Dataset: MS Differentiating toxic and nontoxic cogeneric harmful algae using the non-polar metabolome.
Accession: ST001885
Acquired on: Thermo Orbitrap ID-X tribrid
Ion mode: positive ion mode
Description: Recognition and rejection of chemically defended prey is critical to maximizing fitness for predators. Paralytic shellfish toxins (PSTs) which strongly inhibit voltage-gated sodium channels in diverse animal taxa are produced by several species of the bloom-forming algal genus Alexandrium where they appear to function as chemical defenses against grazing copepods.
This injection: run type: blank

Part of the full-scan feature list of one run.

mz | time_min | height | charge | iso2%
226.180 | 2.45 | 4.0e5 | - | -
731.619 | 2.45 | 3.7e5 | - | -
686.542 | 2.45 | 3.7e5 | - | -
793.628 | 2.45 | 3.1e5 | 1 | -
756.652 | 2.45 | 3.1e5 | 1 | -
604.456 | 2.45 | 2.3e5 | 3 | -
377.311 | 2.45 | 2.2e5 | - | -
198.185 | 2.45 | 1.9e5 | - | -
434.420 | 2.45 | 1.9e5 | - | -
191.143 | 2.45 | 1.8e5 | - | -
496.436 | 2.45 | 1.7e5 | - | -
613.429 | 2.45 | 1.4e5 | - | -
514.281 | 2.45 | 1.4e5 | - | -
1835.341 | 2.45 | 1.3e5 | 1 | 76
583.541 | 2.45 | 1.2e5 | - | -
175.148 | 2.45 | 1.2e5 | - | -
555.492 | 2.45 | 1.2e5 | - | -
1069.785 | 2.45 | 1.1e5 | 1 | -
205.086 | 2.45 | 8.2e4 | - | -
398.382 | 2.45 | 7.8e4 | - | -
476.434 | 2.45 | 7.3e4 | - | -
552.499 | 2.45 | 5.6e4 | - | -
392.373 | 2.46 | 5.0e5 | 1 | -
373.325 | 2.46 | 2.3e5 | - | -
618.478 | 2.46 | 2.0e5 | 1 | -
459.416 | 2.46 | 1.7e5 | - | -
541.334 | 2.46 | 1.7e5 | - | -
728.552 | 2.46 | 1.5e5 | - | -
503.407 | 2.46 | 1.5e5 | - | -
430.353 | 2.46 | 1.4e5 | - | -
462.418 | 2.46 | 1.3e5 | - | -
436.400 | 2.46 | 1.3e5 | - | -
772.578 | 2.46 | 1.2e5 | - | -
445.400 | 2.46 | 1.1e5 | - | -
564.410 | 2.46 | 1.1e5 | - | -
540.324 | 2.46 | 9.5e4 | - | -
399.395 | 2.46 | 9.4e4 | - | -
285.290 | 2.46 | 8.5e4 | - | -
771.646 | 2.46 | 8.0e4 | - | -
1008.740 | 2.46 | 7.7e4 | - | -
356.909 | 2.46 | 5.3e4 | - | -
280.163 | 2.46 | 5.3e4 | - | -
566.463 | 2.47 | 2.0e5 | - | -
526.483 | 2.47 | 1.7e5 | 1 | -
541.494 | 2.47 | 1.6e5 | 1 | -
610.489 | 2.47 | 1.4e5 | - | -
991.719 | 2.47 | 1.2e5 | 2 | -
559.344 | 2.47 | 1.2e5 | - | -
791.649 | 2.47 | 1.1e5 | 1 | -
303.289 | 2.47 | 1.0e5 | - | -
826.589 | 2.47 | 1.0e5 | - | -
561.418 | 2.47 | 1.0e5 | - | -
597.557 | 2.47 | 8.7e4 | - | -
513.387 | 2.47 | 7.7e4 | - | -
594.546 | 2.47 | 7.1e4 | - | -
471.452 | 2.48 | 5.1e5 | - | -
623.803 | 2.48 | 4.7e5 | 3 | -
499.361 | 2.48 | 3.9e5 | 1 | -
522.436 | 2.48 | 3.4e5 | 1 | -
560.386 | 2.48 | 2.5e5 | 1 | -
684.526 | 2.48 | 1.8e5 | 1 | -
444.380 | 2.48 | 1.5e5 | - | -
568.530 | 2.48 | 1.3e5 | - | -
929.406 | 2.48 | 1.0e5 | - | -
400.426 | 2.48 | 8.7e4 | - | -
582.546 | 2.48 | 8.3e4 | - | -
686.839 | 2.48 | 7.4e4 | - | -
638.572 | 2.48 | 6.4e4 | - | -
339.337 | 2.48 | 6.1e4 | - | -
814.619 | 2.48 | 5.7e4 | - | -
596.525 | 2.48 | 5.7e4 | - | -
239.149 | 2.48 | 5.6e4 | - | -
954.700 | 2.48 | 5.3e4 | - | -
610.541 | 2.48 | 5.2e4 | - | -
885.368 | 2.48 | 3.8e5 | 1 | -
907.350 | 2.48 | 3.4e5 | 1 | 18
574.402 | 2.48 | 2.1e5 | 1 | -
430.389 | 2.48 | 2.0e5 | - | -
964.714 | 2.48 | 1.4e5 | 1 | -
1020.740 | 2.48 | 1.3e5 | 1 | -
448.327 | 2.48 | 1.3e5 | - | -
451.408 | 2.48 | 1.2e5 | - | -
592.478 | 2.48 | 1.2e5 | - | -
283.263 | 2.48 | 1.2e5 | - | -
920.688 | 2.48 | 1.1e5 | 1 | -
414.442 | 2.48 | 9.9e4 | - | -
1893.384 | 2.48 | 9.0e4 | 1 | -
958.457 | 2.48 | 8.9e4 | - | -
590.499 | 2.48 | 8.3e4 | - | -
840.604 | 2.48 | 7.6e4 | - | -
457.436 | 2.48 | 6.6e4 | - | -
442.400 | 2.48 | 5.8e4 | - | -
724.557 | 2.48 | 5.4e4 | - | -
450.379 | 2.49 | 3.8e5 | 1 | -
478.410 | 2.49 | 3.2e5 | 1 | -
640.500 | 2.49 | 2.3e5 | - | -
525.376 | 2.49 | 2.2e5 | - | -
706.187 | 2.49 | 9.1e4 | - | -
520.457 | 2.49 | 8.5e4 | - | -
433.352 | 2.49 | 8.0e4 | - | -
738.536 | 2.49 | 5.5e4 | - | -
496.473 | 2.49 | 5.0e4 | - | -
520.421 | 2.50 | 3.6e5 | 1 | -
528.326 | 2.50 | 3.0e5 | 1 | 12
548.452 | 2.50 | 2.0e5 | 1 | -
310.311 | 2.50 | 1.5e5 | - | -
327.337 | 2.50 | 1.5e5 | - | -
876.662 | 2.50 | 1.3e5 | 1 | -
428.385 | 2.50 | 1.3e5 | - | -
1951.425 | 2.50 | 6.9e4 | 1 | -
181.159 | 2.50 | 5.3e4 | - | -
485.468 | 2.51 | 3.5e5 | 1 | -
596.473 | 2.51 | 2.6e5 | 1 | -
556.357 | 2.51 | 1.3e5 | 1 | -
983.722 | 2.51 | 1.0e5 | 2 | -
1049.762 | 2.51 | 9.7e4 | 2 | -
520.355 | 2.51 | 9.7e4 | - | -
799.589 | 2.51 | 7.0e4 | - | -
686.505 | 2.51 | 7.0e4 | - | -
664.510 | 2.51 | 6.8e4 | - | -
796.578 | 2.51 | 6.8e4 | - | -
582.494 | 2.51 | 6.4e4 | - | -
680.531 | 2.51 | 5.9e4 | 1 | -
477.398 | 2.51 | 5.3e4 | - | -
898.646 | 2.51 | 5.0e4 | - | -
411.308 | 2.52 | 4.1e5 | 1 | -
406.353 | 2.52 | 1.5e5 | - | -
504.426 | 2.52 | 1.3e5 | - | -
397.415 | 2.52 | 9.8e4 | - | -
538.468 | 2.52 | 9.3e4 | - | -
850.395 | 2.52 | 8.5e4 | 1 | -
725.200 | 2.52 | 7.3e4 | 3 | -
526.380 | 2.52 | 6.9e4 | - | -
355.332 | 2.52 | 6.7e4 | - | -
780.317 | 2.52 | 5.6e4 | - | -
481.350 | 2.53 | 2.4e5 | 1 | -
472.455 | 2.53 | 2.0e5 | - | -
434.384 | 2.53 | 1.7e5 | - | -
832.636 | 2.53 | 1.6e5 | 1 | -
452.494 | 2.53 | 1.6e5 | 1 | -
245.194 | 2.53 | 8.1e4 | - | -
705.852 | 2.53 | 8.0e4 | - | -
987.207 | 2.53 | 7.6e4 | - | -
1012.743 | 2.53 | 6.6e4 | 2 | -
1078.783 | 2.53 | 6.4e4 | - | -
638.572 | 2.53 | 6.2e4 | - | -
752.552 | 2.53 | 5.5e4 | - | -
476.395 | 2.54 | 1.8e5 | - | -
788.610 | 2.54 | 1.6e5 | 1 | -
552.447 | 2.54 | 1.4e5 | - | -
835.586 | 2.54 | 9.5e4 | 2 | -
538.519 | 2.54 | 9.5e4 | - | -
383.313 | 2.54 | 8.8e4 | - | -
550.519 | 2.54 | 8.5e4 | - | -
471.366 | 2.54 | 8.0e4 | - | -
361.331 | 2.54 | 6.1e4 | - | -
460.400 | 2.54 | 5.9e4 | - | -
372.347 | 2.54 | 5.4e4 | - | -
494.442 | 2.55 | 1.6e5 | 1 | -
437.324 | 2.55 | 1.5e5 | - | -
395.400 | 2.55 | 8.9e4 | - | -
564.535 | 2.55 | 6.6e4 | - | -
857.600 | 2.55 | 5.7e4 | - | -
609.477 | 2.56 | 4.3e5 | 1 | -
301.141 | 2.56 | 1.6e5 | - | -
744.584 | 2.56 | 1.6e5 | 1 | -
423.289 | 2.56 | 1.3e5 | - | -
613.429 | 2.56 | 1.3e5 | 1 | -
636.505 | 2.56 | 1.2e5 | - | -
791.560 | 2.56 | 1.1e5 | 2 | -
684.484 | 2.56 | 9.3e4 | - | -
508.421 | 2.56 | 8.9e4 | - | -
367.282 | 2.56 | 8.7e4 | - | -
700.553 | 2.56 | 8.7e4 | - | -
642.437 | 2.56 | 6.6e4 | - | -
432.368 | 2.56 | 6.4e4 | - | -
678.552 | 2.56 | 5.6e4 | - | -
1107.804 | 2.56 | 5.1e4 | 2 | -
701.193 | 2.57 | 5.3e5 | 3 | -
522.436 | 2.57 | 1.4e5 | 1 | -
480.525 | 2.57 | 1.2e5 | 1 | -
900.662 | 2.57 | 8.9e4 | 1 | -
813.573 | 2.57 | 8.5e4 | 2 | -
725.868 | 2.57 | 7.8e4 | - | -
492.462 | 2.57 | 7.1e4 | - | -
294.939 | 2.57 | 6.8e4 | - | -
225.209 | 2.57 | 6.2e4 | - | -
422.384 | 2.58 | 2.1e5 | 1 | -
450.415 | 2.58 | 1.3e5 | - | -
702.476 | 2.58 | 1.2e5 | - | -
427.339 | 2.58 | 8.3e4 | - | -
918.673 | 2.58 | 7.9e4 | 1 | -
405.357 | 2.58 | 6.9e4 | - | -
716.492 | 2.58 | 5.6e4 | - | -
700.557 | 2.59 | 2.1e5 | 1 | -
769.547 | 2.59 | 2.0e5 | 2 | -
856.636 | 2.59 | 1.7e5 | 1 | -
537.493 | 2.59 | 1.4e5 | 1 | -
579.503 | 2.59 | 8.6e4 | - | -
518.405 | 2.59 | 6.6e4 | - | -
766.568 | 2.59 | 6.4e4 | - | -
632.398 | 2.59 | 6.1e4 | - | -
526.531 | 2.59 | 6.1e4 | - | -
736.557 | 2.59 | 5.0e4 | - | -
456.435 | 2.59 | 4.9e4 | - | -
747.534 | 2.60 | 2.5e5 | 2 | -
874.647 | 2.60 | 1.8e5 | 1 | -
439.426 | 2.60 | 1.0e5 | - | -
770.551 | 2.60 | 8.2e4 | 2 | -
395.388 | 2.60 | 8.0e4 | - | -
800.732 | 2.60 | 7.7e4 | - | -
378.358 | 2.60 | 7.5e4 | - | -
868.636 | 2.60 | 7.1e4 | - | -
425.410 | 2.60 | 5.5e4 | - | -
703.508 | 2.60 | 3.0e5 | 1 | -
725.521 | 2.60 | 2.8e5 | 2 | -
656.531 | 2.60 | 2.0e5 | 1 | -
592.478 | 2.60 | 1.6e5 | - | -
383.313 | 2.60 | 1.3e5 | - | -
406.389 | 2.60 | 7.5e4 | - | -
440.446 | 2.60 | 5.3e4 | - | -
569.402 | 2.61 | 3.6e5 | 1 | -
749.797 | 2.61 | 2.9e5 | 1 | -
812.610 | 2.62 | 3.4e5 | 1 | -
830.620 | 2.62 | 2.9e5 | 1 | -
483.471 | 2.62 | 2.7e5 | - | -
612.505 | 2.62 | 2.3e5 | 1 | -
726.573 | 2.62 | 8.9e4 | - | -
362.926 | 2.62 | 8.0e4 | - | -
704.010 | 2.63 | 3.8e5 | - | -
726.672 | 2.63 | 2.4e5 | 1 | -
415.342 | 2.63 | 1.7e5 | - | -
430.914 | 2.63 | 1.2e5 | - | -
433.352 | 2.63 | 9.1e4 | - | -
362.342 | 2.63 | 9.0e4 | - | -
483.366 | 2.63 | 7.5e4 | - | -
488.872 | 2.63 | 6.2e4 | - | -
659.482 | 2.64 | 3.6e5 | 2 | -
681.495 | 2.64 | 3.6e5 | 2 | -
768.803 | 2.64 | 2.5e5 | 1 | -
173.448 | 2.64 | 2.5e5 | - | -
429.454 | 2.64 | 2.4e5 | 1 | -
450.379 | 2.64 | 2.3e5 | 1 | -
478.410 | 2.64 | 2.2e5 | 1 | -
760.238 | 2.64 | 1.9e5 | - | -
552.535 | 2.64 | 1.7e5 | - | -
509.381 | 2.64 | 1.4e5 | - | -
400.426 | 2.64 | 1.3e5 | - | -
510.488 | 2.64 | 1.2e5 | - | -
441.441 | 2.64 | 1.1e5 | - | -
746.675 | 2.64 | 9.1e4 | - | -
1344.956 | 2.64 | 8.8e4 | - | -
343.153 | 2.64 | 8.7e4 | - | -
318.240 | 2.64 | 6.9e4 | - | -
455.334 | 2.65 | 5.0e5 | 1 | -
226.951 | 2.65 | 3.1e5 | - | -
730.245 | 2.65 | 2.9e5 | 1 | 38
759.234 | 2.65 | 2.8e5 | 3 | -
568.478 | 2.65 | 2.7e5 | - | -
456.489 | 2.65 | 1.8e5 | - | -
383.204 | 2.65 | 1.7e5 | - | -
1102.820 | 2.65 | 1.3e5 | - | -
619.505 | 2.65 | 1.1e5 | - | -
1851.440 | 2.65 | 1.0e5 | - | -
217.105 | 2.65 | 8.2e4 | - | -
760.572 | 2.65 | 8.0e4 | - | -
364.332 | 2.65 | 6.8e4 | - | -
530.442 | 2.65 | 6.5e4 | - | -
769.587 | 2.66 | 3.7e5 | - | -
748.654 | 2.66 | 3.5e5 | 1 | -
415.273 | 2.66 | 2.0e5 | - | -
711.661 | 2.66 | 1.9e5 | - | -
729.225 | 2.66 | 1.8e5 | - | -
284.295 | 2.66 | 1.7e5 | - | -
532.457 | 2.66 | 1.5e5 | - | -
566.551 | 2.66 | 1.2e5 | - | -
290.269 | 2.66 | 1.2e5 | - | -
216.923 | 2.66 | 1.2e5 | - | -
376.318 | 2.66 | 1.2e5 | - | -
1300.928 | 2.66 | 9.5e4 | 1 | -
458.468 | 2.66 | 9.0e4 | - | -
582.546 | 2.66 | 8.1e4 | - | -
682.546 | 2.66 | 7.8e4 | - | -
814.618 | 2.66 | 7.1e4 | - | -
352.897 | 2.66 | 6.4e4 | - | -
1087.937 | 2.67 | 4.8e5 | 1 | -
637.468 | 2.67 | 4.0e5 | 2 | -
525.376 | 2.67 | 3.3e5 | 1 | -
373.322 | 2.67 | 2.1e5 | - | -
418.380 | 2.67 | 2.0e5 | - | -
1212.877 | 2.67 | 1.7e5 | 1 | -
769.647 | 2.67 | 1.6e5 | - | -
1256.903 | 2.67 | 1.4e5 | 1 | -
583.523 | 2.67 | 1.2e5 | - | -
632.473 | 2.67 | 1.1e5 | - | -
424.897 | 2.67 | 1.1e5 | - | -
158.964 | 2.67 | 1.1e5 | - | -
420.885 | 2.67 | 9.9e4 | - | -
414.868 | 2.67 | 7.4e4 | - | -
520.421 | 2.68 | 4.6e5 | 1 | -
615.455 | 2.68 | 3.7e5 | 2 | -
1472.196 | 2.68 | 2.2e5 | - | -
465.430 | 2.68 | 8.3e4 | - | -
356.909 | 2.68 | 8.0e4 | - | -
220.935 | 2.68 | 5.7e4 | - | -
498.901 | 2.68 | 5.5e4 | - | -
1158.855 | 2.69 | 2.6e5 | 2 | -
1138.872 | 2.69 | 1.0e5 | - | -
383.331 | 2.69 | 8.4e4 | - | -
450.319 | 2.69 | 8.1e4 | - | -
838.625 | 2.69 | 7.6e4 | - | -
524.452 | 2.70 | 2.2e5 | 1 | -
778.582 | 2.70 | 2.2e5 | 3 | -
406.280 | 2.70 | 1.9e5 | - | -
1168.850 | 2.70 | 1.4e5 | 1 | -
455.439 | 2.70 | 7.9e4 | - | -
424.463 | 2.70 | 6.2e4 | - | -
808.615 | 2.70 | 6.1e4 | - | -
624.556 | 2.70 | 5.6e4 | - | -
593.442 | 2.71 | 3.8e5 | 2 | -
538.145 | 2.71 | 3.1e5 | 1 | 36
247.167 | 2.71 | 2.3e5 | - | -
435.322 | 2.71 | 1.9e5 | - | -
430.389 | 2.71 | 1.6e5 | - | -
797.929 | 2.71 | 1.4e5 | 3 | -
765.612 | 2.71 | 1.4e5 | - | -
521.118 | 2.71 | 1.3e5 | - | -
527.392 | 2.71 | 7.2e4 | - | -
578.444 | 2.71 | 6.0e4 | - | -
688.499 | 2.71 | 5.5e4 | - | -
571.429 | 2.72 | 3.2e5 | 2 | -
480.426 | 2.72 | 2.3e5 | 1 | -
429.240 | 2.72 | 2.2e5 | - | -
409.272 | 2.72 | 1.5e5 | - | -
1187.876 | 2.72 | 1.3e5 | 2 | -
465.377 | 2.72 | 1.2e5 | - | -
638.520 | 2.72 | 1.1e5 | - | -
638.602 | 2.72 | 5.0e5 | 1 | -
778.619 | 2.72 | 3.7e5 | 1 | -
357.330 | 2.72 | 2.0e5 | 1 | -
1124.824 | 2.72 | 2.0e5 | 1 | 28
450.358 | 2.72 | 2.0e5 | - | -
301.237 | 2.72 | 8.9e4 | - | -
209.081 | 2.72 | 8.6e4 | - | -
502.316 | 2.72 | 5.8e4 | - | -
341.305 | 2.73 | 4.2e5 | - | -
1080.798 | 2.73 | 2.2e5 | 1 | -
167.034 | 2.73 | 2.2e5 | - | -
361.222 | 2.73 | 1.7e5 | 1 | -
659.471 | 2.73 | 1.7e5 | - | -
173.448 | 2.73 | 1.7e5 | - | -
480.525 | 2.73 | 1.7e5 | - | -
261.149 | 2.73 | 1.6e5 | - | -
1106.903 | 2.73 | 1.5e5 | - | -
549.416 | 2.73 | 1.3e5 | - | -
817.548 | 2.73 | 1.1e5 | - | -
729.513 | 2.73 | 1.1e5 | - | -
150.027 | 2.73 | 1.0e5 | - | -
579.243 | 2.73 | 1.0e5 | - | -
367.368 | 2.73 | 9.2e4 | - | -
485.382 | 2.73 | 7.2e4 | - | -
399.326 | 2.73 | 6.8e4 | - | -
446.299 | 2.73 | 5.8e4 | - | -
615.444 | 2.74 | 3.3e5 | 1 | -
725.609 | 2.74 | 2.7e5 | 1 | -
527.403 | 2.74 | 2.4e5 | - | -
444.385 | 2.74 | 2.3e5 | - | -
1028.614 | 2.74 | 2.3e5 | 1 | -
511.255 | 2.74 | 2.0e5 | - | -
407.294 | 2.74 | 1.6e5 | - | -
807.649 | 2.74 | 1.5e5 | - | -
467.364 | 2.74 | 1.3e5 | - | -
392.313 | 2.74 | 9.8e4 | - | -
502.410 | 2.74 | 9.1e4 | - | -
1367.895 | 2.74 | 8.9e4 | - | -
706.601 | 2.74 | 8.0e4 | - | -
504.426 | 2.74 | 7.1e4 | - | -
680.384 | 2.74 | 6.5e4 | - | -
406.293 | 2.74 | 6.5e4 | - | -
406.297 | 2.74 | 5.2e4 | - | -
239.149 | 2.74 | 4.9e4 | - | -
403.342 | 2.75 | 5.0e5 | - | -
1001.600 | 2.75 | 4.5e5 | 1 | -
401.342 | 2.75 | 4.4e5 | - | -
445.382 | 2.75 | 4.2e5 | 1 | -
408.308 | 2.75 | 3.7e5 | - | -
801.576 | 2.75 | 3.0e5 | 1 | -
385.312 | 2.75 | 2.9e5 | 1 | -
1008.645 | 2.75 | 2.8e5 | 1 | -
443.268 | 2.75 | 2.7e5 | 1 | -
420.349 | 2.75 | 2.5e5 | 1 | -
1113.886 | 2.75 | 2.4e5 | 1 | -
694.400 | 2.75 | 2.2e5 | 1 | -
436.400 | 2.75 | 2.1e5 | 1 | -
1036.771 | 2.75 | 1.9e5 | 1 | -
427.290 | 2.75 | 1.9e5 | - | -
1467.240 | 2.75 | 1.9e5 | 1 | -
781.576 | 2.75 | 1.8e5 | 1 | -
540.499 | 2.75 | 1.7e5 | - | -
453.318 | 2.75 | 1.6e5 | - | -
